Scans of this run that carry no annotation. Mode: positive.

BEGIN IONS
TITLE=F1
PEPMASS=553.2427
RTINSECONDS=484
158.9595 27
163.1064 12
173.0730 16
223.1692 16
252.9118 16
262.9219 12
286.9230 14
294.9409 12
307.1157 14
325.1286 11
358.2167 17
381.1738 14
400.9729 11
409.2285 13
446.3744 11
452.1155 16
467.8827 14
471.3503 11
473.3097 13
485.2433 12
551.3660 11
553.2495 100
END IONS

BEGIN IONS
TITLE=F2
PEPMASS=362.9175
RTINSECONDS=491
90.9794 19
155.0931 14
158.9633 100
160.9194 10
161.8245 10
209.1309 24
223.1620 21
226.9485 38
240.0601 14
293.2124 17
296.2293 10
318.1100 7
340.2560 9
345.3041 16
360.3575 18
361.1664 18
END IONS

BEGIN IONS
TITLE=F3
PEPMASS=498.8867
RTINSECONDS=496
158.9632 19
213.1141 12
226.9518 100
227.9543 8
262.9221 12
279.1255 8
289.1559 9
293.1052 6
294.8899 8
304.9087 9
311.0873 13
334.1695 6
362.9258 5
365.8701 8
385.2454 10
392.8570 6
400.8856 7
420.1306 7
430.9402 10
431.1772 22
433.1740 7
482.8879 8
END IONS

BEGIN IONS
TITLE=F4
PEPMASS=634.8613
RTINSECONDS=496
158.9590 15
163.0760 15
226.9510 100
227.9577 16
229.9908 11
231.9293 12
291.2172 17
302.2144 14
362.9271 10
365.8891 17
371.2190 12
387.9023 18
405.2528 13
411.1435 15
430.8327 12
431.1712 16
433.1906 12
437.1929 14
489.2854 15
495.3706 11
501.1814 13
632.1409 15
END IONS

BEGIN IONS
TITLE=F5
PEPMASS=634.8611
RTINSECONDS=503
107.9622 7
158.9632 19
226.9504 100
227.9566 9
274.9437 7
275.8982 8
288.9172 9
289.1477 9
294.9568 9
311.1630 8
362.9333 11
421.2347 9
429.0272 9
450.3929 12
478.8268 8
502.9135 8
551.3917 8
572.4888 9
573.4510 11
597.3043 10
615.4219 10
632.4330 9
END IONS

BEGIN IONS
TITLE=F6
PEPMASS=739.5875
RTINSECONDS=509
175.0600 8
226.9491 18
244.9417 6
264.9254 6
265.9566 6
330.9052 9
339.1414 8
359.3462 9
362.9142 8
381.2986 100
382.2958 24
384.3066 6
395.8983 9
397.9403 7
430.9091 7
431.3141 7
466.8741 7
470.8085 8
565.0798 6
625.8687 7
644.8458 6
659.2429 8
END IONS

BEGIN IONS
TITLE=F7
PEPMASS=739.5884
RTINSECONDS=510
158.9628 13
209.1509 14
226.9506 24
242.9283 14
243.9455 16
265.9568 15
362.9196 15
363.9174 14
379.1266 16
381.2943 100
382.2999 31
382.9143 14
383.2964 12
385.2311 11
395.1337 16
398.8811 12
423.3321 13
430.8877 14
456.8350 12
516.8618 14
573.8697 11
583.9109 10
END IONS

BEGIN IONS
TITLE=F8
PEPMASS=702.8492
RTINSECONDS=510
151.8828 13
158.9673 11
226.9524 100
313.2795 9
334.9062 14
337.1938 10
347.9050 8
362.9275 23
381.2960 9
383.8301 8
404.9096 12
430.9214 9
432.9516 7
437.1900 11
438.1935 12
438.8940 14
487.1362 7
508.8797 12
567.9066 8
582.8630 9
584.8828 8
699.4649 13
END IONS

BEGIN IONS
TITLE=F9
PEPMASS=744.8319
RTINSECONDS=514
158.9651 10
187.9892 11
200.9567 12
226.9508 24
277.1646 11
321.9473 15
323.2842 11
336.9319 25
337.9502 14
338.9241 14
362.9306 12
378.3556 15
381.2921 12
385.2335 100
386.2453 24
401.9513 12
404.8974 13
404.9257 12
472.9039 15
524.2134 12
631.4273 15
675.4788 10
END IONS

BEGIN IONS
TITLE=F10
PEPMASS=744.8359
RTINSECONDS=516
195.0582 7
200.9525 10
201.9531 8
226.9549 11
243.9560 5
265.9541 7
294.9406 7
336.9305 19
337.9230 7
381.1617 8
381.2995 9
384.2531 6
385.1548 6
385.2368 100
386.2403 9
387.8546 5
403.2393 7
404.9151 16
429.2677 7
430.9062 7
617.2421 6
621.8887 6
END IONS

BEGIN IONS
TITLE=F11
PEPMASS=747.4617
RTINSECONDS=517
158.9654 6
200.9544 17
226.9507 6
255.9876 8
270.9756 6
272.9843 8
306.8885 6
321.1497 8
336.1544 8
336.9297 12
384.2099 6
385.2356 100
386.2402 21
387.2378 7
387.2705 6
388.2228 7
406.1216 9
410.4647 8
452.9021 8
456.8326 6
562.0100 6
566.8802 7
END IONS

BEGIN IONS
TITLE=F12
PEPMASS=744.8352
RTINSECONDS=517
158.9647 7
200.9728 7
268.9678 9
336.9230 7
362.9291 14
379.2444 7
381.2858 8
383.2041 7
383.3054 7
385.2361 100
385.2861 12
386.2348 37
386.2959 7
404.9052 11
413.2637 10
453.1139 7
472.9024 21
474.9425 8
540.8934 12
541.8973 9
599.4673 9
667.8930 7
END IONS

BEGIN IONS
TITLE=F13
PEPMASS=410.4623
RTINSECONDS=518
140.9565 79
174.9575 85
186.2175 100
221.1158 85
263.1309 84
274.1460 52
299.2348 97
351.2400 43
371.1601 77
408.2978 95
END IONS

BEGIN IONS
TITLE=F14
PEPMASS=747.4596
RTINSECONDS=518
158.9626 16
200.9514 25
226.9533 10
242.9215 6
243.9400 8
287.1278 7
336.9237 14
353.1448 8
362.8864 10
362.9173 8
381.3094 8
385.2322 100
385.3337 9
386.1859 8
386.2357 38
386.3054 8
404.9147 6
405.9250 7
410.4642 6
475.0721 8
545.3105 7
598.8674 7
END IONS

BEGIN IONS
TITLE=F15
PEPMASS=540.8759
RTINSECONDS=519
129.9925 13
132.9798 12
158.9580 13
199.0978 7
200.9515 100
226.9483 13
242.9339 12
255.0456 15
274.9077 10
281.2398 7
298.9182 7
340.0072 6
350.2671 14
378.9030 7
385.2400 9
408.8892 10
448.1366 11
449.2875 9
465.2719 7
489.3716 10
501.0101 7
502.7802 7
END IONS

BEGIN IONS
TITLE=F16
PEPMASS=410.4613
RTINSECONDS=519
123.0397 71
186.2188 100
214.2530 93
242.2852 76
256.1648 64
270.3131 42
291.1608 83
342.0643 75
406.9665 63
407.7698 32
408.1437 66
END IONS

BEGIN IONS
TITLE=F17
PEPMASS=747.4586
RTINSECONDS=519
158.9694 6
200.9530 13
226.9433 13
228.9488 9
247.0950 6
268.9409 6
270.9843 7
272.9831 6
302.9150 7
336.9253 26
341.0418 6
347.8751 6
381.2999 7
383.1790 7
385.1802 6
385.2322 100
385.3343 7
386.2342 63
387.2405 14
410.2855 8
472.8997 11
744.4531 6
END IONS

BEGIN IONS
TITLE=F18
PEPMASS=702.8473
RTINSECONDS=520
158.9645 16
184.0758 19
226.9508 100
227.9561 19
280.8953 20
362.9206 26
362.9706 16
366.0502 13
366.1416 17
390.8686 17
405.9273 12
425.2176 12
430.8503 17
430.9130 13
438.1683 16
498.8903 18
505.8580 14
536.8508 13
547.3602 13
563.5230 12
573.8599 15
592.8414 13
END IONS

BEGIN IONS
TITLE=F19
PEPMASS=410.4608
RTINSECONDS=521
150.1247 98
158.1845 76
185.0089 100
192.9371 41
217.1120 100
265.1846 76
299.3585 87
408.2411 63
END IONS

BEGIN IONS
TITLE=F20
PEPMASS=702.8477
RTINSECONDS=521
158.9621 30
173.0749 17
226.9532 100
227.9531 16
267.9792 14
294.9500 15
303.3315 22
326.0933 17
338.1049 19
362.9202 28
362.9247 29
363.9294 13
404.9143 13
421.8927 14
422.8825 12
430.9154 23
437.1908 16
498.8959 14
518.8464 15
547.1426 16
557.0751 14
700.5562 12
END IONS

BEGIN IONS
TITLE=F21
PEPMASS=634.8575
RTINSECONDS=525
158.9640 18
160.9675 7
199.9635 7
207.0697 8
226.9523 100
227.9501 7
230.9532 7
272.9212 7
278.2204 9
294.9397 15
295.8975 13
304.9315 8
323.1457 7
339.1853 8
362.9219 7
385.2434 7
449.3924 8
520.3478 6
598.9933 9
599.3781 10
631.3723 8
632.5080 7
END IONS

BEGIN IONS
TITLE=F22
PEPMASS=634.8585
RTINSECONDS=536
158.9641 16
226.9520 100
227.9576 14
280.2437 8
288.9256 14
291.1627 7
329.2416 19
330.2430 8
353.2768 10
362.9209 10
399.2373 8
421.9067 8
424.4819 8
430.8407 8
430.8996 8
430.9357 7
447.1779 11
472.8768 8
486.7658 8
570.3362 8
600.8678 9
631.5251 7
END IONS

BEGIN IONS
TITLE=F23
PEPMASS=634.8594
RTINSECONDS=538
158.9641 33
200.9502 18
226.9537 100
227.9615 11
237.1099 12
263.1280 8
277.1334 7
293.8852 8
294.9457 18
307.2024 12
329.2402 28
330.2438 7
362.8452 9
362.9299 7
465.2396 12
466.2131 11
475.3764 7
590.1530 10
591.3719 7
598.8925 12
631.4240 7
633.3107 9
END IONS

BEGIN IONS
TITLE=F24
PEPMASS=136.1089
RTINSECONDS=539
91.0530 7
94.0629 11
105.0561 10
106.0643 33
107.0627 9
107.0812 11
108.0815 12
117.0678 6
118.0626 9
119.0704 7
120.0811 32
121.0880 100
122.0620 10
122.0902 10
122.1071 21
122.8394 7
134.0952 33
136.1113 38
END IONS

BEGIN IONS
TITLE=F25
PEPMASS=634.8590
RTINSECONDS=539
90.9807 7
120.0039 9
121.9543 8
158.9652 28
195.0775 8
218.9167 9
226.9524 100
226.9800 18
237.1864 8
271.1623 12
294.9372 17
337.1146 8
339.2703 9
347.1901 8
362.9258 33
376.3623 10
394.8899 8
459.2304 9
477.2134 13
569.4606 9
632.1540 8
633.1523 15
END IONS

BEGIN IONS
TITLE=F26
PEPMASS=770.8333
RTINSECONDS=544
111.1285 9
150.1248 17
158.9629 13
174.9686 11
184.0698 11
198.9771 11
226.9512 59
228.9556 12
277.1429 9
310.9282 11
326.8920 13
350.2373 13
362.9254 100
363.0154 9
430.9119 45
431.9099 9
497.8967 9
498.8947 15
557.8698 9
567.1591 11
592.8094 10
608.8932 11
END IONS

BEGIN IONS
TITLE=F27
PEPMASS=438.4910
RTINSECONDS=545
158.9748 51
173.0859 81
174.0145 100
186.2189 58
214.2547 35
242.2870 65
270.3217 90
290.1350 57
298.7337 36
301.1879 71
335.2183 78
357.1520 90
371.1541 62
436.2657 41
436.7023 35
END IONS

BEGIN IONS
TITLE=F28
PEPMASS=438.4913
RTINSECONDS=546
158.0876 55
158.9622 29
186.2246 68
190.0545 55
200.9507 40
214.2546 68
222.9791 72
226.9582 44
242.2881 100
272.3213 61
301.1670 37
301.2169 66
357.1819 35
371.1606 46
434.8781 60
435.4884 22
436.7977 27
END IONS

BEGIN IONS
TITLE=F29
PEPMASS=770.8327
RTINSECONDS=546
158.9772 17
184.0690 11
226.7903 13
226.9526 91
227.9457 11
228.9564 13
265.9643 16
294.9453 25
336.9220 12
362.8462 16
362.9288 100
364.9347 15
366.2813 14
430.8492 16
430.9136 25
431.8950 13
438.4964 13
447.9108 15
550.8759 11
634.8810 12
710.3546 17
732.2043 12
END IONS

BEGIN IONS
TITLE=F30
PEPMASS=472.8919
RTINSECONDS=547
130.9934 11
158.9698 12
200.9524 100
207.1080 17
226.9491 12
236.1369 9
267.9642 14
268.9392 9
270.9842 18
276.9221 6
278.2052 9
287.9490 11
314.8582 13
336.9256 8
404.9043 15
416.3210 13
471.2081 8
471.3809 17
END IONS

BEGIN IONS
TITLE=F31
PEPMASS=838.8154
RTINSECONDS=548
158.9665 17
226.9537 39
228.0631 9
265.9677 10
294.9409 13
362.9257 47
363.9399 11
430.9144 100
430.9776 9
431.9036 10
431.9326 14
469.9262 12
473.0636 10
489.9111 10
498.9056 41
500.9144 10
515.8796 10
566.8759 18
566.9030 22
653.8665 10
766.5146 13
773.8826 9
END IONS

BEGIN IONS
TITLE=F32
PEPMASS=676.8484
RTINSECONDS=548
177.0441 12
200.9529 27
226.9460 28
233.2346 17
268.2544 14
321.3104 15
336.9313 58
337.1079 13
338.3410 100
339.1433 13
340.2107 12
342.2290 15
360.3146 19
360.3411 12
362.9301 11
404.9129 59
430.9404 13
472.9008 33
473.9110 13
539.5145 13
540.8948 12
593.0060 11
END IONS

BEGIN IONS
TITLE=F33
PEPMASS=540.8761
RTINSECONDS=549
129.9863 12
155.1041 10
158.9685 15
199.9787 12
200.9527 100
202.1715 6
205.0169 7
205.0711 17
223.0892 11
226.9470 20
266.7896 8
269.0732 9
309.1669 13
310.9366 7
360.3307 11
361.3127 9
399.2458 9
447.9027 13
481.3064 7
537.6069 11
538.5958 8
538.6550 7
END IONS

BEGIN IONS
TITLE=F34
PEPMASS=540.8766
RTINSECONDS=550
129.9860 12
162.9563 18
189.0540 16
197.9289 17
199.0926 11
200.9537 100
202.9697 12
226.9531 22
251.1579 11
269.9383 13
282.2793 5
318.8998 12
320.8540 15
336.9246 14
360.3185 11
537.6378 10
538.5519 7
538.6094 28
END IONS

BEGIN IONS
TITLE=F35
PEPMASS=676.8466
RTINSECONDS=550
97.1040 13
107.0834 14
111.1161 19
112.1212 12
113.1371 14
123.1132 17
137.1293 12
167.1392 13
184.1739 19
200.9523 69
201.9513 12
219.2115 14
224.2405 13
226.9545 18
268.2625 13
303.3050 24
310.9393 14
321.3188 23
322.3213 13
336.9263 27
338.3413 100
404.9266 16
END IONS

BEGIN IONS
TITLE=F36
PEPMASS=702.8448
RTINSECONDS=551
160.9702 13
226.9473 60
228.9524 10
294.9406 25
362.9272 47
366.1333 10
375.9257 16
393.2886 18
416.8636 11
430.9131 100
431.9091 17
432.9402 12
438.4841 11
439.5104 11
483.1658 10
498.4784 12
498.9143 19
499.9078 11
566.8603 12
566.8982 11
610.9327 11
633.4356 10
END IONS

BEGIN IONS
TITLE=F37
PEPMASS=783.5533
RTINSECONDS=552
242.9283 5
276.3351 5
294.9421 4
310.9335 4
336.9207 8
362.9168 5
378.9147 9
379.9264 4
391.2162 6
393.2980 100
393.3724 9
393.7356 4
394.2991 48
395.3039 10
411.3033 4
412.3009 5
413.2664 61
414.2682 28
446.8979 7
494.9214 4
579.9038 4
END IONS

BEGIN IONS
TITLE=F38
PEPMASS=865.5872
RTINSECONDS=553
226.9500 18
236.1574 7
270.9720 5
285.0744 7
346.0560 7
393.2026 6
393.2978 73
393.7514 7
394.3076 29
395.3055 6
451.1287 7
472.8970 7
495.2984 100
495.3775 9
496.3032 29
541.8860 6
557.8933 6
609.8808 6
645.1093 6
669.8533 9
719.7449 7
827.3464 6
END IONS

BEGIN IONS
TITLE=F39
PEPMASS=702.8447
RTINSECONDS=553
226.9519 100
228.9556 10
294.9348 10
309.1305 10
310.9247 10
325.0846 10
334.1209 10
360.3432 10
362.9232 41
363.2834 12
363.9232 12
364.9594 17
393.2876 11
411.1742 10
423.3005 14
427.8496 12
430.9125 15
488.8830 10
498.8986 14
499.9861 12
516.3204 11
568.8857 13
END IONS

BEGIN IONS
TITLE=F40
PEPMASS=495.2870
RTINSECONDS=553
158.9638 100
169.7893 18
203.1000 25
220.9355 25
223.9215 9
226.9525 81
237.1097 12
238.0975 10
273.1947 20
318.8035 14
320.2265 21
337.1986 24
357.1356 22
363.2925 15
371.1565 25
381.3011 12
393.3055 17
427.1956 15
429.2836 15
456.3135 18
475.3153 12
493.2318 14
END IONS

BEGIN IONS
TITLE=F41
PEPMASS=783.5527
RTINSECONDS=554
158.9654 9
218.9196 9
226.9518 29
242.9434 8
243.9389 17
255.9811 8
306.8963 11
309.1692 11
311.1495 9
336.9501 8
362.9284 16
366.8899 11
378.9165 11
393.2968 100
394.2957 25
413.2645 59
414.2633 16
415.2623 14
442.8651 12
446.8978 9
582.8939 10
697.3635 9
END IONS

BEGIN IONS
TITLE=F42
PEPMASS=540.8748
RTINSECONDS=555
129.9880 8
135.0811 9
158.9644 11
173.0807 8
193.0506 6
200.9526 100
218.9636 8
226.9539 10
242.9494 8
243.9399 7
263.1276 7
265.9622 9
266.9834 7
268.9642 10
270.9785 8
284.3255 10
336.9206 10
460.4463 11
496.2948 6
538.5803 15
538.6201 8
539.3501 8
END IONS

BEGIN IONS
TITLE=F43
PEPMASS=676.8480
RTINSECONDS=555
158.9690 17
172.1129 15
200.9524 45
211.0555 17
226.9572 34
262.9049 18
309.1620 17
336.9261 100
360.3432 15
393.2917 23
404.8506 17
404.9146 64
407.2086 20
448.9416 23
472.9020 28
476.8565 17
540.8965 32
608.7802 20
608.8655 27
646.8441 19
650.8592 21
673.3294 15
END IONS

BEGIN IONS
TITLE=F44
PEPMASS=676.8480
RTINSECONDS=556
200.9542 100
226.9516 26
268.9372 12
294.9394 10
320.9026 11
321.8659 10
336.9273 50
337.9252 14
338.3095 12
338.9650 15
340.2010 10
362.9220 15
370.0481 10
378.9112 11
381.3039 11
404.9145 23
413.2420 12
438.4978 14
447.8870 10
472.9008 12
559.1431 11
581.2451 11
END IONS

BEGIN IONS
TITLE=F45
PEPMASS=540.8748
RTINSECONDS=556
129.9832 18
158.9612 13
173.0794 12
200.9528 100
202.9916 15
203.2298 12
207.1812 16
226.9508 33
265.9627 22
268.8494 11
268.9375 13
269.8587 13
288.1330 16
331.1546 22
336.9258 24
343.2730 12
386.2202 11
393.2293 13
483.2874 12
485.3021 12
537.5202 15
539.2103 14
END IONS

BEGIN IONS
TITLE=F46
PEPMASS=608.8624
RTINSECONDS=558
135.0051 11
197.0759 10
197.9906 11
200.9527 100
226.9519 31
235.1357 10
236.1366 10
237.1410 11
259.9194 10
265.9743 12
270.1313 14
274.1433 11
322.2031 12
336.9261 31
337.9341 10
380.9249 11
393.3101 14
434.8774 9
457.3267 9
514.8915 11
543.2919 10
544.4197 13
END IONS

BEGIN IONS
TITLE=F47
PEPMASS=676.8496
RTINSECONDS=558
158.9677 13
200.9527 100
221.9754 11
226.9568 30
243.9250 15
244.9612 10
265.9671 8
268.9341 13
268.9619 12
269.9482 13
336.9281 62
337.9633 16
368.9098 9
369.2004 13
378.9209 11
379.9234 11
393.3007 11
394.2935 10
404.9093 14
498.8308 11
562.8318 9
672.8301 12
END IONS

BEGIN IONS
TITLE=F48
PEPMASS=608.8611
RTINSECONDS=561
123.0425 9
129.9852 11
158.9567 9
174.9577 10
199.8458 8
200.9509 100
201.9548 11
226.9565 17
228.9046 9
265.9604 9
269.0168 8
277.1863 10
283.2697 9
294.9506 8
306.8919 10
310.9321 9
336.9278 20
338.9186 9
378.9088 9
404.9112 10
440.2014 8
479.2505 10
END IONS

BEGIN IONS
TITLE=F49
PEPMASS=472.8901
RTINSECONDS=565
106.9680 17
129.9882 30
133.0259 9
135.0065 22
142.9319 19
158.9629 18
200.9524 100
200.9784 14
201.0743 5
201.9530 20
226.9550 13
243.9403 16
267.0488 14
269.9708 20
312.8687 9
385.2170 11
411.3280 19
413.3285 16
420.1499 12
470.3889 15
471.2155 9
471.3296 14
END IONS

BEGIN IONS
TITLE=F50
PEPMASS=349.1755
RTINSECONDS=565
251.0947 100
END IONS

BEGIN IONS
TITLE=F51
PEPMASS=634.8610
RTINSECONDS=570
158.9643 19
171.0070 7
193.0859 6
226.9513 100
227.9614 5
228.9577 12
263.1138 5
277.1022 7
277.1419 6
278.1866 5
294.9340 15
297.2163 7
317.1767 9
336.9377 5
362.9249 15
363.9513 5
364.2513 5
368.8083 5
435.3357 6
542.8945 7
576.3461 7
599.4449 5
END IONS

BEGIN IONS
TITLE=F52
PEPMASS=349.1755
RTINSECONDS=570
123.0772 40
147.0820 100
234.2124 81
273.0883 89
275.2104 83
277.1750 66
288.1934 36
291.1030 96
331.1469 87
END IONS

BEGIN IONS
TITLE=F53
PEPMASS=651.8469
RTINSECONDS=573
107.9666 23
120.0039 25
137.1385 32
158.9696 28
174.9543 45
200.9519 26
226.9522 100
233.1457 24
242.9286 38
243.9421 39
244.9267 20
245.1884 23
265.9604 25
277.1831 25
294.9398 31
310.9298 49
311.0129 27
333.9410 28
336.9284 33
379.1476 24
404.9153 20
446.9120 28
END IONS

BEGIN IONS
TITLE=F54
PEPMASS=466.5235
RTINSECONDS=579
90.9754 84
129.9865 48
158.9636 74
174.9507 31
175.9577 34
214.2523 37
225.1036 29
226.9523 100
242.2821 36
253.0994 30
253.1469 24
263.1132 25
329.2480 47
341.2435 22
405.3379 22
421.3036 36
429.2695 15
463.1008 13
463.1736 16
464.2965 28
END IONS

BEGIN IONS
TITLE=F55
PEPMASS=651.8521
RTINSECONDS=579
127.0804 18
158.9714 29
175.9539 18
190.9312 23
197.9802 18
200.9521 27
226.9517 100
227.9613 19
242.9405 33
243.9430 53
265.9639 16
294.9351 27
297.1163 18
310.9337 17
311.9328 16
336.9263 18
362.9428 19
365.1290 17
378.9182 29
446.9016 21
461.2909 18
465.2233 17
END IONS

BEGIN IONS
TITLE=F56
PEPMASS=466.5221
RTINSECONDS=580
107.9670 42
129.9886 42
135.0061 63
142.9395 46
158.9636 73
205.0882 42
211.0940 35
214.2605 50
226.9488 43
227.9579 38
236.1371 39
242.2908 100
243.9442 39
263.1321 35
270.3165 51
313.1621 58
329.2366 35
329.2655 39
331.2656 38
377.2021 41
387.8282 46
463.3185 69
END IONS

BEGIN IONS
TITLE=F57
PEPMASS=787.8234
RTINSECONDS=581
174.9320 29
200.9531 26
226.9530 100
243.9416 29
310.9296 25
336.9299 37
362.9295 58
378.9123 38
379.9130 36
380.9102 24
420.9023 24
430.9167 24
446.8964 29
448.9353 27
453.8614 27
466.8164 38
472.9151 33
488.8867 28
498.9228 36
514.8962 29
558.8740 29
608.8715 24
END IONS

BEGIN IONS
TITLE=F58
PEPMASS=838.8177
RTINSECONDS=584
145.9627 9
158.9664 15
226.9517 95
243.1456 12
294.9373 18
295.9398 11
336.9216 11
362.9274 90
363.9232 21
430.9123 100
431.9280 13
451.3201 10
466.5202 22
498.8995 47
500.9002 9
566.6868 9
566.8851 17
570.8732 11
626.8373 9
634.8680 12
636.8275 15
777.1290 10
END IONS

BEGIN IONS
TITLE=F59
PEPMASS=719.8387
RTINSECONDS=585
156.9310 21
158.9648 31
174.9527 16
182.0385 20
197.9795 16
200.9484 26
207.0963 17
226.9501 100
227.9536 28
242.9280 42
243.9351 19
243.9542 22
310.9297 18
336.9266 22
360.3279 16
362.9273 30
377.1898 17
378.9148 45
379.9229 18
430.9127 24
434.8818 17
599.8630 16
END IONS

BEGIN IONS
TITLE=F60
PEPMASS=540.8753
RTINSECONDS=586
106.9495 7
128.9600 6
129.9899 6
158.9679 13
159.9695 6
200.9523 100
201.9444 6
216.9189 7
226.9528 12
239.9592 5
242.9248 7
252.8764 11
265.9642 6
268.9482 9
291.8947 7
316.2183 6
339.1970 5
411.2068 5
419.2487 6
469.7303 6
505.3365 6
539.2767 6
END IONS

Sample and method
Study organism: Scleractinia
Instrument: maXis
Preparation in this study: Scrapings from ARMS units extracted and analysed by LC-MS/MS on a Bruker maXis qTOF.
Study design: Scrapings from autonomous reef monitoring structures (ARMS) deployed around Papua New Guinea along a known pH gradient were profiled by LC-MS. The study aims to relate the metabolomes of the reef communities to the pH gradient.
Method: maXis qTOF LC-MS
Material: ARMS unit scrapings
Setting: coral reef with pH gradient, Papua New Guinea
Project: Papua New Guinea pH gradient ARMS
MassIVE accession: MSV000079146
